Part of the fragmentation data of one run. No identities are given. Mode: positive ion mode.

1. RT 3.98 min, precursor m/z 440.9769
|Peak m/z|rel_int|
|:-:|:-:|
|193.050|999|
|194.055|128|
|163.040|102|
|150.033|76|
|122.035|46|
|109.028|43|
|121.031|40|
|149.024|36|
|135.042|35|
|164.046|35|
|151.036|31|
|178.025|31|
|165.020|24|
|136.009|22|
|165.054|22|
|107.047|21|
|195.054|20|

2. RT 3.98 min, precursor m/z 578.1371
|Peak m/z|rel_int|
|:-:|:-:|
|121.066|999|
|112.077|431|
|183.150|212|
|266.184|185|
|211.146|159|
|447.295|153|
|343.183|147|
|104.051|137|
|237.158|124|
|310.216|120|
|410.277|120|
|342.186|112|
|314.185|101|
|393.253|84|
|113.085|81|
|174.055|75|
|212.150|74|
|267.191|74|
|301.153|74|
|374.093|69|
|123.983|68|
|237.132|68|
|541.107|68|
|321.996|66|
|336.241|66|
|199.143|65|
|294.206|65|
|315.193|65|

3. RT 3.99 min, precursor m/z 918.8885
|Peak m/z|rel_int|
|:-:|:-:|
|479.081|999|
|565.952|668|
|789.994|593|
|677.962|401|
|480.078|378|
|238.946|360|
|259.972|303|
|545.951|271|
|740.675|261|
|413.918|252|
|453.949|247|
|442.898|243|
|543.948|243|
|326.781|238|
|688.209|233|
|464.106|215|
|563.984|215|
|688.627|215|
|433.985|210|
|450.880|210|
|465.105|210|
|645.495|210|
|713.116|205|
|220.094|201|
|323.934|201|
|187.947|196|
|321.931|196|
|547.924|196|

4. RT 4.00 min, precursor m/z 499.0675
|Peak m/z|rel_int|
|:-:|:-:|
|121.065|999|
|193.050|683|
|160.089|296|
|186.104|143|
|141.017|129|
|191.076|127|
|139.090|124|
|212.934|124|
|144.056|122|
|229.086|117|
|235.090|115|
|106.120|110|
|264.076|110|
|122.066|108|
|142.070|108|
|190.070|108|
|236.091|105|
|326.162|105|
|104.056|100|
|237.166|100|
|238.062|100|
|312.077|100|
|313.090|100|
|231.130|98|
|182.105|96|
|187.088|96|
|230.105|96|
|241.116|96|

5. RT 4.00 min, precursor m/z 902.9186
|Peak m/z|rel_int|
|:-:|:-:|
|463.110|999|
|464.109|361|
|465.109|150|
|312.091|116|
|462.929|97|
|334.759|95|
|509.921|92|
|193.053|90|
|444.802|90|
|466.514|86|
|462.324|82|
|534.230|82|
|505.226|80|
|672.779|77|
|258.265|75|
|707.753|75|
|826.724|73|
|389.689|71|
|649.166|71|
|356.964|69|
|592.746|69|
|301.162|67|
|466.953|67|
|891.933|67|
|529.814|64|
|572.136|64|
|331.058|62|
|383.296|62|

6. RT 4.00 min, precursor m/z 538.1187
|Peak m/z|rel_int|
|:-:|:-:|
|158.103|999|
|292.001|666|
|327.854|633|
|366.903|633|
|242.186|611|
|220.969|577|
|203.125|544|
|482.992|544|
|205.110|533|
|498.996|522|
|121.064|500|
|317.026|488|
|356.214|455|
|146.060|433|
|204.080|433|
|228.978|411|
|433.943|411|
|324.873|400|
|373.233|400|
|464.102|400|
|135.038|389|
|155.065|389|
|270.169|389|
|375.223|389|
|368.838|377|
|389.041|377|
|409.134|377|
|192.045|366|

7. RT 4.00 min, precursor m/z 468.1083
|Peak m/z|rel_int|
|:-:|:-:|
|121.065|999|
|158.096|403|
|203.120|344|
|237.163|308|
|311.374|229|
|204.125|194|
|104.053|190|
|122.069|182|
|171.150|182|
|193.056|182|
|137.021|178|
|159.109|170|
|231.115|162|
|133.087|158|
|156.126|158|
|252.132|158|
|442.982|150|
|252.929|146|
|232.114|142|
|386.048|142|
|302.002|122|
|160.102|118|
|261.125|118|
|321.214|118|
|361.195|107|
|284.912|95|
|158.076|87|
|374.236|55|

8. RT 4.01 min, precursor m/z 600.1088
|Peak m/z|rel_int|
|:-:|:-:|
|261.129|999|
|336.184|943|
|121.064|848|
|463.114|848|
|193.050|792|
|518.079|792|
|201.117|754|
|534.969|754|
|464.123|716|
|498.063|716|
|297.928|697|
|362.161|697|
|374.833|679|
|479.072|660|
|306.899|622|
|335.068|622|
|396.167|622|
|523.793|603|
|282.037|566|
|404.846|566|
|585.712|566|
|412.211|547|
|463.698|509|
|582.312|509|
|469.287|471|
|485.105|471|
|314.031|433|
|315.946|433|

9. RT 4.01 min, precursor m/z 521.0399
|Peak m/z|rel_int|
|:-:|:-:|
|193.055|999|
|498.969|892|
|479.090|733|
|463.210|705|
|463.116|626|
|194.059|586|
|100.076|559|
|281.974|559|
|334.133|559|
|448.896|519|
|260.137|506|
|305.040|493|
|313.196|493|
|350.045|479|
|453.097|466|
|423.169|453|
|176.889|439|
|488.071|439|
|498.009|439|
|289.195|426|
|464.123|413|
|231.936|399|
|321.935|386|
|323.054|386|
|361.964|373|
|257.954|333|
|181.046|320|
|469.157|320|

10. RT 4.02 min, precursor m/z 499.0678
|Peak m/z|rel_int|
|:-:|:-:|
|121.064|999|
|193.050|649|
|187.088|544|
|142.067|359|
|235.092|306|
|236.098|242|
|301.069|238|
|122.067|226|
|190.074|226|
|205.116|226|
|140.087|205|
|192.973|205|
|263.086|201|
|456.144|201|
|160.089|193|
|247.091|189|
|302.161|189|
|194.053|181|
|159.081|177|
|241.102|173|
|264.099|169|
|297.862|169|
|166.029|165|
|163.042|161|
|444.198|161|
|463.117|161|
|364.159|157|
|158.096|153|

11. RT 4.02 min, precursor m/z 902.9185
|Peak m/z|rel_int|
|:-:|:-:|
|463.110|999|
|464.115|352|
|465.117|188|
|485.094|130|
|462.743|110|
|404.085|97|
|463.931|95|
|547.076|91|
|462.936|84|
|663.360|84|
|331.221|82|
|414.137|82|
|775.685|80|
|270.919|78|
|622.072|78|
|144.884|76|
|251.153|76|
|591.066|76|
|664.653|76|
|459.162|74|
|503.947|74|
|389.072|71|
|712.457|71|
|383.829|69|
|410.834|69|
|426.796|69|
|846.636|67|
|333.078|65|

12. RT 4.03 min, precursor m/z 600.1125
|Peak m/z|rel_int|
|:-:|:-:|
|193.053|999|
|469.274|711|
|515.062|681|
|435.237|666|
|454.789|636|
|481.275|636|
|489.188|590|
|164.124|575|
|436.259|545|
|121.062|500|
|580.210|500|
|182.099|484|
|246.953|484|
|398.194|454|
|463.102|454|
|398.070|393|
|405.731|318|
|369.705|303|
|420.663|257|
|597.106|197|

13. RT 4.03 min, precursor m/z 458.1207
|Peak m/z|rel_int|
|:-:|:-:|
|193.050|999|
|163.038|306|
|327.238|249|
|194.045|212|
|220.862|208|
|122.047|200|
|104.009|192|
|150.034|188|
|260.094|184|
|313.087|179|
|109.141|175|
|262.891|171|
|276.894|171|
|312.210|167|
|109.031|159|
|249.082|155|
|305.043|155|
|113.076|151|
|135.013|151|
|282.064|151|
|174.915|143|
|183.057|143|
|191.065|143|
|342.173|143|
|393.189|135|
|257.028|130|
|264.944|102|
|112.111|90|

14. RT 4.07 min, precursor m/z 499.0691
|Peak m/z|rel_int|
|:-:|:-:|
|121.066|999|
|235.095|625|
|193.051|328|
|122.071|311|
|187.089|278|
|142.066|261|
|165.063|218|
|317.997|195|
|378.080|189|
|341.916|185|
|155.949|175|
|124.079|159|
|160.087|159|
|263.094|155|
|139.086|152|
|467.542|146|
|189.086|139|
|104.055|136|
|265.080|136|
|463.197|136|
|241.102|132|
|215.088|126|
|171.070|122|
|194.051|122|
|146.060|119|
|237.163|119|
|276.116|119|
|188.097|116|

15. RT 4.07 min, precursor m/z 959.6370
|Peak m/z|rel_int|
|:-:|:-:|
|521.221|999|
|436.451|594|
|816.631|471|
|362.934|452|
|522.234|443|
|523.213|443|
|681.002|424|
|521.261|377|
|819.951|349|
|867.941|349|
|312.981|339|
|464.103|339|
|479.029|339|
|896.534|339|
|748.609|330|
|520.451|320|
|416.766|311|
|463.119|311|
|835.088|311|
|485.265|302|
|547.114|302|
|519.539|283|
|729.010|283|
|649.141|273|
|497.099|264|
|465.114|254|
|790.695|245|
|521.818|236|

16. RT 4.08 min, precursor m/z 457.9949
|Peak m/z|rel_int|
|:-:|:-:|
|193.049|999|
|296.055|172|
|109.035|156|
|437.062|153|
|441.131|140|
|250.872|131|
|240.948|128|
|453.135|128|
|163.042|125|
|125.999|115|
|268.960|112|
|149.021|106|
|338.827|103|
|257.044|100|
|194.059|94|
|433.052|94|
|178.021|78|
|438.306|72|
|107.965|69|
|193.859|69|
|150.024|66|
|199.807|44|
|275.326|41|
|143.138|34|
|262.791|31|

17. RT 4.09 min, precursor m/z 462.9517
|Peak m/z|rel_int|
|:-:|:-:|
|121.064|999|
|389.071|606|
|107.014|594|
|407.738|594|
|279.051|571|
|193.047|559|
|112.078|547|
|137.025|547|
|268.053|547|
|144.929|535|
|295.186|511|
|312.093|511|
|318.964|511|
|419.089|500|
|191.021|476|
|248.150|476|
|287.151|452|
|214.881|428|
|251.939|428|
|349.063|428|
|457.118|428|
|152.003|416|
|360.080|416|
|437.753|416|
|150.029|404|
|178.024|404|
|269.048|404|
|319.049|404|

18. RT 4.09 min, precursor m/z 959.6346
|Peak m/z|rel_int|
|:-:|:-:|
|463.111|999|
|464.114|749|
|521.216|717|
|314.659|521|
|730.419|467|
|107.965|402|
|779.953|402|
|522.232|391|
|804.235|391|
|405.126|358|
|457.284|348|
|792.734|348|
|376.893|326|
|899.630|326|
|456.029|304|
|752.987|304|
|572.556|293|
|605.686|293|
|614.056|282|
|768.435|282|
|828.900|282|
|485.077|261|
|294.028|250|
|715.292|217|
|770.417|217|
|782.713|185|
|506.439|174|
|178.112|141|

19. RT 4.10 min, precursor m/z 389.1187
|Peak m/z|rel_int|
|:-:|:-:|
|147.139|999|
|206.996|978|
|236.137|808|
|295.046|786|
|210.037|702|
|230.075|702|
|204.017|616|
|149.019|574|
|387.222|532|
|121.099|255|
|339.939|106|

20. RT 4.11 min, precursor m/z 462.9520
|Peak m/z|rel_int|
|:-:|:-:|
|193.053|999|
|268.055|357|
|194.052|321|
|312.080|266|
|163.033|242|
|361.865|222|
|163.040|210|
|257.983|206|
|226.122|202|
|177.022|198|
|233.113|198|
|121.025|194|
|184.987|190|
|313.111|190|
|341.879|182|
|121.992|178|
|203.120|178|
|330.062|178|
|351.081|178|
|404.201|178|
|150.048|174|
|352.096|174|
|121.063|170|
|150.029|170|
|333.044|170|
|195.054|166|
|282.067|166|
|213.085|159|

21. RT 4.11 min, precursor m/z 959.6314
|Peak m/z|rel_int|
|:-:|:-:|
|521.228|999|
|463.111|477|
|522.225|431|
|583.176|371|
|503.197|363|
|835.703|348|
|499.908|340|
|781.866|333|
|315.016|310|
|523.222|310|
|241.925|280|
|464.105|280|
|603.943|280|
|515.934|272|
|564.899|272|
|854.268|272|
|416.091|265|
|438.853|265|
|444.819|257|
|407.915|250|
|665.648|250|
|742.896|250|
|418.168|242|
|128.936|235|
|326.914|235|
|376.820|235|
|593.076|227|
|690.043|227|

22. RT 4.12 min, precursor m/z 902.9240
|Peak m/z|rel_int|
|:-:|:-:|
|463.108|999|
|464.112|323|
|419.137|111|
|465.109|73|
|628.726|46|
|193.045|45|
|194.058|41|
|438.965|40|
|375.114|38|
|335.389|34|
|281.199|33|
|448.453|31|
|462.486|31|
|464.221|31|
|765.447|31|
|795.684|30|
|420.655|29|
|665.053|29|
|799.061|29|
|452.017|29|
|323.683|28|
|416.193|26|
|256.065|26|
|312.080|26|
|462.067|26|
|467.008|26|
|751.705|26|
|316.069|25|

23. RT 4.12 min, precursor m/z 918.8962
|Peak m/z|rel_int|
|:-:|:-:|
|479.085|999|
|480.088|322|
|789.995|261|
|463.102|226|
|277.924|208|
|481.085|195|
|677.957|177|
|565.971|172|
|677.992|157|
|453.963|150|
|433.938|147|
|660.078|137|
|545.956|132|
|464.120|127|
|620.385|119|
|154.991|117|
|330.968|117|
|411.956|114|
|447.214|114|
|710.997|114|
|788.978|114|
|657.994|112|
|380.957|109|
|452.182|109|
|693.057|109|
|480.733|107|
|328.961|104|
|485.133|104|

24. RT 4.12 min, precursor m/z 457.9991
|Peak m/z|rel_int|
|:-:|:-:|
|193.049|999|
|194.052|121|
|135.045|120|
|163.041|117|
|149.026|110|
|312.088|79|
|192.904|64|
|352.869|64|
|137.025|62|
|160.016|62|
|159.141|60|
|181.086|59|
|265.028|58|
|190.119|57|
|135.078|54|
|435.121|54|
|109.035|52|
|133.029|52|
|436.317|52|
|174.783|51|
|370.913|51|
|287.033|50|
|369.989|50|
|109.068|49|
|197.103|49|
|255.054|46|
|260.020|46|
|449.072|46|

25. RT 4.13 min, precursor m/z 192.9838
|Peak m/z|rel_int|
|:-:|:-:|
|149.025|999|
|121.029|926|
|135.010|857|
|119.014|577|
|122.038|469|
|107.013|439|
|150.032|370|
|109.031|362|
|153.826|250|
|115.139|241|
|151.037|228|
|163.016|228|
|108.013|215|
|125.025|215|
|109.064|202|
|133.054|202|
|135.051|202|
|122.014|190|
|147.012|190|
|163.038|190|
|120.018|185|
|171.046|181|
|165.012|172|
|124.039|168|
|148.012|168|
|123.030|159|
|95.011|155|
|110.035|142|

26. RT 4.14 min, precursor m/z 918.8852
|Peak m/z|rel_int|
|:-:|:-:|
|479.083|999|
|480.085|388|
|789.997|136|
|463.112|97|
|482.088|95|
|464.104|68|
|677.983|68|
|481.081|63|
|312.088|55|
|333.973|50|
|169.118|48|
|233.043|43|
|480.147|41|
|341.931|41|
|557.000|41|
|560.443|40|
|609.424|40|
|136.063|39|
|180.958|39|
|650.333|38|
|633.301|37|
|657.933|37|
|328.969|35|
|657.979|35|
|662.853|35|
|391.435|34|
|454.916|34|
|482.131|34|

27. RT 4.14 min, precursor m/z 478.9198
|Peak m/z|rel_int|
|:-:|:-:|
|193.050|999|
|194.050|400|
|387.025|373|
|228.168|340|
|121.063|326|
|348.134|313|
|228.054|300|
|269.058|300|
|471.112|300|
|109.027|293|
|193.095|286|
|250.031|286|
|268.164|286|
|121.032|280|
|342.188|280|
|165.061|273|
|323.022|273|
|237.043|266|
|255.054|266|
|198.904|260|
|218.005|260|
|296.007|260|
|337.031|260|
|370.078|260|
|163.037|253|
|213.082|253|
|121.997|246|
|150.026|246|

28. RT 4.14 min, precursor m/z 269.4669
|Peak m/z|rel_int|
|:-:|:-:|
|121.991|999|
|193.048|582|
|150.034|423|
|102.035|390|
|169.087|390|
|109.027|364|
|163.879|364|
|182.014|344|
|122.041|324|
|136.049|324|
|230.036|311|
|121.028|304|
|140.002|291|
|232.039|291|
|107.049|284|
|222.747|278|
|234.004|271|
|162.976|265|
|134.161|245|
|143.999|245|
|151.998|232|
|250.006|225|
|135.041|218|
|136.946|218|
|178.019|205|
|145.988|199|
|176.020|192|
|179.995|192|

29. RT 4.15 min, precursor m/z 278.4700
|Peak m/z|rel_int|
|:-:|:-:|
|193.049|999|
|121.992|227|
|140.003|180|
|109.029|167|
|163.041|153|
|194.048|148|
|150.032|144|
|149.021|126|
|250.032|123|
|122.039|111|
|223.982|91|
|110.035|82|
|159.968|78|
|214.091|78|
|138.029|76|
|212.020|76|
|136.039|72|
|195.050|72|
|261.003|70|
|182.008|69|
|198.004|69|
|261.779|69|
|115.947|67|
|107.978|66|
|266.050|66|
|102.982|63|
|111.995|63|
|121.030|63|

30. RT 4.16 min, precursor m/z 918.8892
|Peak m/z|rel_int|
|:-:|:-:|
|479.085|999|
|480.084|196|
|463.109|149|
|677.974|145|
|789.998|140|
|481.091|85|
|565.958|71|
|545.984|60|
|135.006|59|
|433.935|53|
|439.124|53|
|440.130|53|
|467.100|53|
|583.014|53|
|568.117|52|
|789.935|51|
|790.288|51|
|227.025|49|
|364.152|49|
|454.942|49|
|479.483|48|
|678.989|48|
|183.232|47|
|771.910|47|
|481.031|46|
|478.342|45|
|229.925|44|
|453.955|44|

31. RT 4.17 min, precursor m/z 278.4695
|Peak m/z|rel_int|
|:-:|:-:|
|193.047|999|
|121.993|265|
|150.028|259|
|140.004|227|
|149.983|206|
|194.057|203|
|163.041|192|
|180.004|182|
|98.982|175|
|151.034|175|
|122.042|171|
|136.037|171|
|164.035|171|
|158.009|164|
|161.986|164|
|179.032|164|
|135.043|161|
|121.027|157|
|175.039|157|
|139.015|154|
|146.956|154|
|194.014|154|
|148.820|147|
|180.976|147|
|195.994|147|
|110.039|143|
|119.084|143|
|148.997|143|

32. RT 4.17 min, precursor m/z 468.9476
|Peak m/z|rel_int|
|:-:|:-:|
|193.046|999|
|163.044|490|
|297.156|470|
|364.011|470|
|460.456|440|
|137.021|420|
|367.670|410|
|437.995|410|
|301.090|400|
|436.127|400|
|437.034|400|
|243.991|390|
|400.230|380|
|289.063|360|
|416.803|360|
|467.104|350|
|131.062|340|
|245.009|340|
|461.127|320|
|312.070|310|
|265.029|250|
|302.030|220|
|302.158|200|
|382.774|180|
|324.056|110|

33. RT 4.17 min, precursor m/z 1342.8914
|Peak m/z|rel_int|
|:-:|:-:|
|463.113|999|
|464.111|632|
|299.876|168|
|465.137|158|
|990.381|152|
|431.088|126|
|465.097|126|
|157.999|117|
|463.948|117|
|823.518|114|
|870.829|114|
|467.280|111|
|822.867|111|
|1091.893|111|
|1169.636|111|
|884.769|107|
|953.132|107|
|133.039|104|
|605.143|104|
|462.949|98|
|1084.750|98|
|1138.831|98|
|460.695|92|
|479.086|92|
|564.073|92|
|849.135|92|
|965.609|92|
|422.130|89|

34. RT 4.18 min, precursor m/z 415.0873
|Peak m/z|rel_int|
|:-:|:-:|
|241.085|999|
|356.157|999|
|315.953|688|
|159.049|675|
|158.049|634|
|313.149|634|
|198.060|608|
|251.159|608|
|357.158|608|
|191.078|594|
|214.096|580|
|140.892|567|
|282.041|567|
|242.095|554|
|326.155|526|
|184.082|513|
|359.295|513|
|250.135|459|
|380.992|418|
|263.094|392|
|235.859|378|
|314.201|351|
|330.182|338|
|372.248|338|
|193.046|216|
|360.420|216|
|151.089|202|
|133.066|162|

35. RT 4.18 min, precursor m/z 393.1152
|Peak m/z|rel_int|
|:-:|:-:|
|121.065|999|
|157.098|714|
|143.117|222|
|158.100|153|
|115.083|135|
|378.173|132|
|390.149|129|
|171.109|123|
|149.023|120|
|193.042|117|
|391.140|114|
|126.095|111|
|355.874|105|
|122.065|102|
|330.964|93|
|391.297|93|
|263.159|87|
|387.343|42|
|157.182|33|

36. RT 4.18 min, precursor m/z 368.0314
|Peak m/z|rel_int|
|:-:|:-:|
|146.025|999|
|174.092|581|
|172.075|553|
|336.133|491|
|189.106|449|
|146.060|442|
|160.078|442|
|337.138|439|
|217.096|401|
|161.076|387|
|191.125|277|
|193.056|197|
|305.039|180|
|336.764|176|
|106.946|173|
|211.918|173|
|158.116|169|
|159.073|162|
|190.100|162|
|161.108|152|
|160.115|149|
|123.970|145|
|149.072|145|
|148.075|142|
|218.099|142|
|132.010|138|
|147.031|138|
|147.084|135|

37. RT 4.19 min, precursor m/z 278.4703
|Peak m/z|rel_int|
|:-:|:-:|
|193.055|999|
|140.000|682|
|197.022|531|
|150.026|452|
|173.054|396|
|172.021|357|
|184.041|341|
|273.878|333|
|163.039|325|
|128.061|317|
|156.021|317|
|159.969|309|
|145.993|293|
|195.105|293|
|176.006|278|
|146.999|254|
|182.973|238|
|184.160|238|
|198.937|238|
|255.016|206|
|207.042|198|

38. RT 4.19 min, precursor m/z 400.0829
|Peak m/z|rel_int|
|:-:|:-:|
|331.203|999|
|191.056|919|
|189.925|899|
|190.056|859|
|163.087|819|
|221.128|819|
|150.031|739|
|188.067|739|
|228.908|739|
|314.126|679|
|321.118|639|
|245.040|619|
|229.113|579|
|329.821|539|
|397.419|480|
|269.809|380|
|134.057|360|
|243.075|260|
|148.078|220|

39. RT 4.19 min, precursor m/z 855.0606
|Peak m/z|rel_int|
|:-:|:-:|
|415.229|999|
|416.238|396|
|464.111|396|
|252.979|280|
|367.200|232|
|267.106|222|
|491.259|222|
|357.148|217|
|270.984|212|
|312.918|212|
|398.921|212|
|698.696|212|
|356.154|208|
|508.789|208|
|390.137|193|
|331.181|188|
|463.113|183|
|107.969|179|
|171.187|179|
|250.151|179|
|349.881|174|
|491.683|174|
|357.107|169|
|418.229|159|
|297.114|154|
|766.048|154|
|418.914|150|
|481.104|145|

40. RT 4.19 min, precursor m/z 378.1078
|Peak m/z|rel_int|
|:-:|:-:|
|121.067|999|
|142.079|264|
|147.115|233|
|256.910|223|
|100.039|218|
|151.006|208|
|242.920|198|
|205.909|172|

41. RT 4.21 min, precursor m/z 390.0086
|Peak m/z|rel_int|
|:-:|:-:|
|213.100|999|
|121.065|709|
|157.092|345|
|214.107|217|
|169.118|201|
|121.007|197|
|149.019|194|
|205.127|182|
|158.056|167|
|169.094|167|
|199.025|163|
|142.087|159|
|187.018|155|
|230.069|147|
|143.116|143|
|164.075|143|
|167.059|143|
|323.093|143|
|144.120|128|
|286.039|128|
|331.094|120|
|209.040|116|
|299.961|112|
|358.120|108|
|268.960|105|
|215.830|93|
|272.201|85|
|312.066|85|

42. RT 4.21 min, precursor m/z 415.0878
|Peak m/z|rel_int|
|:-:|:-:|
|241.083|999|
|213.093|547|
|283.011|305|
|320.038|277|
|137.023|271|
|413.197|271|
|255.087|265|
|227.114|248|
|243.106|248|
|250.146|248|
|130.078|243|
|264.106|243|
|326.136|243|
|242.086|231|
|210.929|226|
|166.966|220|
|172.954|220|
|356.099|215|
|283.058|203|
|326.083|203|
|356.159|203|
|205.019|198|
|327.140|186|
|335.899|186|
|159.182|181|
|241.127|181|
|154.078|169|
|283.088|164|

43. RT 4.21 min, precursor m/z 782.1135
|Peak m/z|rel_int|
|:-:|:-:|
|415.230|999|
|356.163|145|
|416.234|141|
|390.128|136|
|102.865|122|
|417.237|122|
|414.822|112|
|353.969|108|
|726.320|108|
|309.172|103|
|564.105|101|
|356.120|93|
|183.057|91|
|179.093|89|
|250.152|89|
|357.160|87|
|248.203|83|
|537.160|83|
|415.146|81|
|373.193|72|
|396.904|72|
|408.104|72|
|728.790|72|
|118.141|70|
|415.847|70|
|438.190|70|
|320.889|68|
|463.111|68|

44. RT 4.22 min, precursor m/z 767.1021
|Peak m/z|rel_int|
|:-:|:-:|
|400.219|999|
|390.144|336|
|401.219|171|
|391.142|109|
|402.255|94|
|320.936|92|
|327.674|87|
|562.145|84|
|559.840|75|
|579.477|74|
|286.864|72|
|394.165|72|
|400.011|72|
|593.958|72|
|230.190|70|
|426.077|70|
|400.285|69|
|399.804|64|
|502.202|64|
|156.950|59|
|401.413|57|
|402.223|57|
|666.018|57|
|213.096|55|
|641.834|55|
|590.964|52|
|400.859|50|
|565.117|49|

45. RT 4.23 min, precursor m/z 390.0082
|Peak m/z|rel_int|
|:-:|:-:|
|213.099|999|
|213.130|322|
|358.116|230|
|121.063|209|
|336.138|152|
|157.102|146|
|160.077|141|
|179.197|136|
|246.972|133|
|336.234|133|
|173.937|131|
|161.060|128|
|232.112|128|
|148.102|126|
|191.078|123|
|227.105|123|
|271.194|118|
|348.092|115|
|257.168|112|
|350.734|112|
|171.903|110|
|263.976|107|
|277.192|107|
|273.055|105|
|214.101|99|
|218.840|99|
|275.921|99|
|293.144|99|

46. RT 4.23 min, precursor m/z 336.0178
|Peak m/z|rel_int|
|:-:|:-:|
|146.025|999|
|175.099|396|
|134.057|369|
|209.944|360|
|133.057|342|
|314.137|342|
|132.051|315|
|133.034|288|
|146.004|225|
|148.191|108|
|157.197|45|

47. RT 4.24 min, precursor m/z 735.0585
|Peak m/z|rel_int|
|:-:|:-:|
|368.161|999|
|336.133|688|
|146.023|358|
|217.096|287|
|337.145|256|
|337.136|254|
|191.113|185|
|218.102|155|
|235.108|145|
|369.164|140|
|390.143|118|
|238.725|106|
|213.771|104|
|192.120|96|
|205.196|96|
|276.059|94|
|413.821|87|
|160.072|85|
|161.088|85|
|260.059|85|
|178.051|83|
|189.053|83|
|215.830|83|
|133.983|81|
|180.056|79|
|219.106|77|
|369.304|77|
|672.779|77|

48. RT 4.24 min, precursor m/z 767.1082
|Peak m/z|rel_int|
|:-:|:-:|
|400.222|999|
|401.217|877|
|390.140|618|
|406.119|389|
|402.229|374|
|160.836|359|
|464.109|351|
|523.060|351|
|236.134|343|
|400.138|343|
|464.019|336|
|554.001|336|
|368.146|305|
|170.209|290|
|404.109|290|
|463.141|290|
|364.934|267|
|399.227|267|
|329.127|252|
|329.228|252|
|754.337|252|
|458.122|244|
|564.852|244|
|219.026|236|
|551.068|236|
|391.138|229|
|264.811|221|
|623.233|221|

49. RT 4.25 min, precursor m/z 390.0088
|Peak m/z|rel_int|
|:-:|:-:|
|213.099|999|
|214.098|235|
|358.119|178|
|355.656|172|
|204.991|158|
|351.771|155|
|178.013|141|
|127.112|132|
|148.056|132|
|189.103|132|
|166.958|123|
|182.008|123|
|145.935|121|
|171.951|121|
|213.032|121|
|271.184|121|
|138.921|115|
|158.059|115|
|106.067|112|
|144.922|109|
|219.044|109|
|217.899|103|
|146.021|98|
|160.074|98|
|335.065|98|
|369.852|98|
|374.089|98|
|99.901|95|

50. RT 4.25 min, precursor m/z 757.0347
|Peak m/z|rel_int|
|:-:|:-:|
|390.143|999|
|391.145|269|
|213.100|105|
|392.148|31|

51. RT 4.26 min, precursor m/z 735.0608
|Peak m/z|rel_int|
|:-:|:-:|
|336.136|999|
|368.162|894|
|337.139|366|
|146.027|305|
|369.157|239|
|191.117|209|
|370.166|199|
|218.100|190|
|189.107|166|
|390.136|164|
|217.097|145|
|174.101|134|
|178.194|124|
|371.173|120|
|349.092|115|
|532.020|115|
|448.997|113|
|334.045|110|
|283.145|106|
|235.098|103|
|428.108|101|
|157.906|96|
|261.734|94|
|299.338|94|
|541.857|94|
|146.060|91|
|160.072|91|
|207.824|91|

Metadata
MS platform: maXis
Preparation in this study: Compounds diluted from 10 mM DMSO stock to 10 µM in methanol; Kinetex C18 column, 7 min water-acetonitrile gradient with 0.1% formic acid; maXis qTOF, positive ESI, data-dependent MS/MS.
Sample: run type: standard; material: natural product library compound MLS001146603; method: Bruker maXis qTOF, positive ESI, C18 reversed phase LC-MS/MS
Data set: NIH Natural Products Library
